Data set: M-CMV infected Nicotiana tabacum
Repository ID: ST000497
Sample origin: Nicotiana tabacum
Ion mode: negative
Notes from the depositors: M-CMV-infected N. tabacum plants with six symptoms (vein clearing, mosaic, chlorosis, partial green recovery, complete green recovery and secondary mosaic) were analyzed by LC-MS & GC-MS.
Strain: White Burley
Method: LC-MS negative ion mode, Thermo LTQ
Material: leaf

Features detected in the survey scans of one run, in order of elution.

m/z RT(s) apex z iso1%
546.6 346 2.4e3 - -
439.6 346 1.8e3 - -
217.2 346 1.4e3 - -
575.5 346 1.2e3 - -
888.9 347 5.0e3 - -
701.7 347 4.9e3 - -
859.8 347 4.7e3 - -
90.1 347 4.5e3 - -
941.7 347 4.4e3 - -
914.6 347 3.7e3 - -
314.4 347 3.6e3 - -
443.3 347 2.9e3 - -
136.4 347 2.6e3 - -
627.6 347 2.5e3 - -
120.1 347 1.4e3 - -
935.3 347 1.3e3 - -
339.5 347 5.8e3 - -
721.8 347 5.0e3 - -
452.5 347 4.7e3 - -
387.4 347 4.0e3 - -
795.0 347 3.1e3 - -
412.4 347 1.9e3 - -
953.0 347 1.2e3 - -
232.2 347 1.2e3 - -
845.7 348 5.0e3 - -
505.6 348 4.7e3 - -
351.2 348 4.0e3 - -
858.7 348 3.6e3 - -
847.3 348 3.6e3 - -
340.5 348 2.4e3 - -
397.4 348 2.3e3 - -
658.0 348 2.3e3 - -
522.8 348 1.8e3 - -
779.9 348 1.7e3 - -
497.4 348 1.5e3 - -
921.6 348 1.2e3 - -
669.6 348 5.4e3 - -
465.7 348 3.5e3 - -
394.1 348 3.0e3 - -
228.9 348 2.9e3 - -
